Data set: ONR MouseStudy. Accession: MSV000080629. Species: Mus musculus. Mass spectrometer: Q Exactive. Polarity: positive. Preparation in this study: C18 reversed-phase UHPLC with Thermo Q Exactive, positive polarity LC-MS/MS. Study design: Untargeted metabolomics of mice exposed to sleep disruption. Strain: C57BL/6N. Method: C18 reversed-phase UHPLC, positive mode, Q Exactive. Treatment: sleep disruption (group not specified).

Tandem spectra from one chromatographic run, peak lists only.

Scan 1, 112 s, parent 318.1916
55.055: 36 | 56.050: 34 | 60.081: 225 | 69.070: 59 | 70.065: 168 | 72.081: 109 | 83.086: 185 | 84.045: 62 | 84.081: 248 | 85.029: 649 | 86.097: 634 | 87.100: 35 | 88.039: 36 | 104.053: 41 | 110.071: 53 | 111.081: 177 | 114.066: 92 | 120.081: 276 | 129.091: 39 | 129.102: 152 | 130.086: 140 | 136.076: 43 | 139.076: 117 | 144.102: 71 | 147.113: 134 | 157.086: 360 | 157.134: 31 | 158.090: 32 | 169.134: 38 | 175.097: 665 | 176.100: 68 | 201.124: 64 | 233.165: 35 | 241.107: 37 | 259.118: 232 | 318.191: 999.

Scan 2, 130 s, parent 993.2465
58.996: 22 | 76.022: 561 | 84.044: 30 | 130.050: 442 | 142.032: 29 | 143.028: 29 | 148.039: 192 | 162.022: 102 | 170.027: 35 | 172.060: 301 | 179.049: 269 | 179.082: 21 | 189.033: 491 | 190.036: 28 | 229.064: 126 | 233.093: 24 | 245.060: 34 | 247.075: 319 | 248.078: 26 | 257.059: 50 | 275.069: 999 | 276.073: 86 | 282.090: 65 | 314.081: 20 | 316.114: 20 | 332.091: 39 | 350.102: 531 | 351.105: 52 | 378.112: 73 | 422.102: 119 | 423.105: 25 | 453.145: 39 | 493.284: 31 | 494.284: 39.

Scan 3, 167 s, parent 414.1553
70.065: 40 | 72.081: 47 | 86.097: 96 | 116.071: 27 | 120.081: 39 | 181.050: 271 | 297.075: 999 | 298.079: 187.

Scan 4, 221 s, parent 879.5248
81.070: 23 | 95.085: 24 | 105.070: 24 | 107.085: 29 | 119.085: 24 | 133.101: 24 | 145.101: 30 | 147.117: 24 | 159.117: 38 | 199.148: 38 | 213.164: 62 | 215.180: 23 | 227.144: 21 | 227.179: 35 | 241.195: 38 | 245.154: 38 | 247.169: 30 | 261.184: 21 | 313.215: 20 | 319.242: 37 | 337.252: 50 | 355.263: 999 | 356.266: 219 | 373.274: 536 | 374.277: 123.

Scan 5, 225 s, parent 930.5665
159.117: 37 | 213.164: 54 | 227.179: 21 | 241.194: 24 | 245.154: 26 | 313.216: 29 | 319.241: 32 | 337.253: 40 | 353.248: 64 | 354.251: 20 | 355.263: 999 | 356.267: 237 | 371.258: 104 | 372.262: 22 | 373.274: 817 | 374.277: 178 | 389.268: 49 | 391.284: 53 | 407.280: 27 | 408.312: 108 | 409.314: 29.

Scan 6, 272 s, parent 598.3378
146.060: 189 | 162.055: 999 | 163.059: 87 | 190.050: 431 | 191.053: 46 | 208.060: 776 | 209.064: 78 | 355.263: 37.

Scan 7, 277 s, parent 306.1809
81.070: 24 | 95.086: 39 | 109.102: 33 | 123.080: 22 | 126.104: 49 | 137.096: 23 | 150.068: 63 | 151.075: 999 | 152.079: 32 | 162.068: 63 | 163.075: 60 | 177.091: 70 | 189.091: 59 | 191.107: 210 | 203.107: 30 | 270.161: 34 | 271.169: 39 | 288.171: 43 | 289.178: 38 | 306.182: 155.
